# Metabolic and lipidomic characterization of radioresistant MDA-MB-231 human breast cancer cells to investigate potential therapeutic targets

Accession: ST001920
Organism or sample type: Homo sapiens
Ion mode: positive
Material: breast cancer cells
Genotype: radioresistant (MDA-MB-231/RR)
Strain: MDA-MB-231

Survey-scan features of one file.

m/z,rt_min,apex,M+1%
627.0,0.30,2.6e4,51
706.5,0.30,2.3e4,-
1016.2,0.30,1.8e4,-
796.2,0.30,2.8e4,-
606.6,0.30,2.0e4,-
985.3,0.30,3.1e4,-
810.5,0.30,2.7e4,-
783.5,0.30,2.4e4,-
747.5,0.30,2.2e4,-
694.3,0.30,1.9e4,-
748.0,0.30,1.8e4,-
579.0,0.30,3.3e4,-
809.6,0.30,2.3e4,-
812.5,0.30,2.2e4,-
504.6,0.30,2.1e4,-
734.0,0.31,2.5e4,-
783.3,0.31,2.4e4,-
813.5,0.31,2.3e4,-
627.2,0.31,1.8e4,-
768.4,0.31,3.3e4,63
598.9,0.31,2.6e4,47
797.9,0.31,2.5e4,-
579.9,0.31,2.2e4,-
596.4,0.31,2.1e4,-
777.4,0.31,2.0e4,-
615.1,0.31,2.0e4,-
613.3,0.31,1.9e4,-
733.2,0.31,3.1e4,-
794.5,0.31,2.2e4,-
607.6,0.31,2.1e4,-
687.7,0.31,1.9e4,-
1097.5,0.31,1.9e4,-
733.6,0.31,3.5e4,-
1169.2,0.31,3.5e4,27
585.1,0.31,3.4e4,50
624.8,0.31,2.3e4,-
1056.1,0.31,2.3e4,-
575.8,0.31,2.2e4,-
834.1,0.31,3.4e4,-
1169.5,0.31,2.0e4,46
833.0,0.32,3.4e4,-
772.6,0.32,3.0e4,-
718.7,0.32,2.0e4,-
775.2,0.32,3.0e4,-
750.2,0.32,2.6e4,-
1032.6,0.32,2.2e4,91
1037.1,0.32,2.6e4,-
806.6,0.32,2.2e4,-
633.0,0.32,1.9e4,-
594.1,0.32,3.2e4,-
752.4,0.32,2.4e4,-
748.4,0.32,2.4e4,54
704.6,0.32,2.2e4,-
1014.9,0.32,2.0e4,-
522.5,0.32,2.0e4,-
895.5,0.32,3.6e4,-
703.8,0.32,2.7e4,-
596.0,0.32,2.4e4,-
613.0,0.32,2.3e4,-
825.1,0.32,2.2e4,-
814.4,0.32,2.2e4,-
565.0,0.32,2.1e4,-
814.0,0.32,2.1e4,-
811.4,0.32,2.0e4,-
1021.2,0.32,2.0e4,-
835.9,0.32,1.9e4,72
668.2,0.32,1.9e4,-
614.1,0.32,1.8e4,-
669.8,0.32,1.8e4,-
734.6,0.33,3.4e4,-
585.1,0.33,3.3e4,-
894.8,0.33,2.6e4,-
985.4,0.33,2.6e4,-
798.7,0.33,2.5e4,-
809.4,0.33,2.4e4,-
590.9,0.33,2.2e4,-
811.7,0.33,2.0e4,-
1043.1,0.33,1.9e4,-
730.5,0.33,2.1e4,-
626.2,0.33,2.1e4,-
610.1,0.33,3.5e4,-
782.6,0.33,3.4e4,-
796.7,0.33,2.9e4,-
508.7,0.33,2.5e4,-
537.2,0.33,2.2e4,-
924.5,0.33,2.1e4,-
1026.7,0.33,2.0e4,-
615.1,0.33,2.0e4,-
747.0,0.33,1.9e4,-
719.8,0.33,1.9e4,-
582.9,0.33,1.9e4,-
1072.4,0.33,1.8e4,-
808.5,0.33,3.1e4,-
1168.4,0.33,2.8e4,-
508.5,0.33,2.7e4,-
797.1,0.33,2.4e4,-
831.6,0.33,2.4e4,-
809.2,0.33,2.2e4,-
686.1,0.33,2.1e4,-
795.8,0.33,2.0e4,-
613.2,0.33,2.0e4,-
678.2,0.33,1.8e4,-
785.1,0.33,3.6e4,-
895.0,0.33,3.3e4,-
823.2,0.33,2.0e4,-
897.0,0.34,3.1e4,-
810.2,0.34,2.5e4,-
706.5,0.34,2.4e4,-
564.2,0.34,2.1e4,-
719.2,0.34,2.1e4,-
667.9,0.34,1.9e4,-
850.3,0.34,1.8e4,-
624.2,0.34,2.3e4,-
687.2,0.34,2.1e4,-
1041.2,0.34,1.8e4,-
702.3,0.34,1.8e4,-
986.2,0.34,2.4e4,-
1041.9,0.34,2.3e4,76
809.4,0.34,2.2e4,-
1072.2,0.34,2.0e4,-
813.5,0.34,1.9e4,-
600.9,0.34,1.9e4,-
895.8,0.34,3.7e4,-
896.0,0.34,3.6e4,-
592.8,0.34,3.4e4,-
594.4,0.34,3.3e4,-
1036.3,0.34,2.6e4,-
823.2,0.34,2.5e4,-
673.0,0.34,2.2e4,-
607.9,0.34,2.0e4,-
782.0,0.34,2.0e4,-
640.2,0.34,1.9e4,-
744.7,0.34,1.9e4,-
734.5,0.35,3.8e4,72
748.5,0.35,2.7e4,-
1034.4,0.35,2.1e4,-
843.1,0.35,2.1e4,-
763.4,0.35,1.9e4,-
703.5,0.35,2.9e4,-
831.9,0.35,2.8e4,-
756.5,0.35,2.3e4,-
580.2,0.35,2.0e4,-
806.1,0.35,1.9e4,-
757.6,0.35,1.9e4,-
640.6,0.35,1.9e4,-
616.4,0.35,2.1e4,-
625.7,0.35,1.8e4,-
704.5,0.35,2.9e4,-
684.1,0.35,2.5e4,-
781.6,0.35,2.2e4,-
504.5,0.35,2.1e4,-
835.1,0.35,2.1e4,-
1071.1,0.35,2.1e4,-
707.5,0.35,2.5e4,-
834.8,0.35,2.4e4,-
1037.4,0.35,2.1e4,-
1039.0,0.36,1.9e4,91
763.5,0.36,1.8e4,-
833.0,0.36,3.1e4,-
608.5,0.36,2.9e4,-
532.4,0.36,2.8e4,-
792.5,0.36,2.4e4,48
783.9,0.36,2.1e4,-
612.4,0.36,2.1e4,-
598.8,0.36,2.0e4,-
670.3,0.36,1.8e4,-
794.5,0.36,2.4e4,-
775.3,0.36,2.3e4,-
812.8,0.36,2.3e4,-
577.2,0.36,2.1e4,-
824.3,0.36,2.0e4,-
730.5,0.36,1.9e4,74
828.3,0.36,1.9e4,-
586.1,0.36,1.9e4,-
1168.3,0.36,1.9e4,102
705.5,0.36,1.8e4,-
759.5,0.36,3.6e4,-
785.1,0.36,3.5e4,-
817.4,0.36,3.4e4,-
810.6,0.36,2.8e4,-
845.9,0.36,1.9e4,-
810.5,0.36,3.4e4,-
609.4,0.36,3.0e4,-
562.8,0.36,2.8e4,-
718.5,0.36,2.8e4,-
1035.5,0.36,2.5e4,-
576.3,0.36,2.2e4,-
614.3,0.36,2.1e4,-
766.4,0.36,2.0e4,-
1168.5,0.36,2.0e4,-
780.4,0.36,1.9e4,-
1040.4,0.36,1.9e4,-
750.4,0.36,1.9e4,-
805.1,0.37,3.0e4,-
821.3,0.37,2.8e4,-
1036.5,0.37,2.6e4,-
797.1,0.37,2.5e4,-
844.3,0.37,2.4e4,50
792.6,0.37,1.9e4,-
768.5,0.37,3.3e4,-
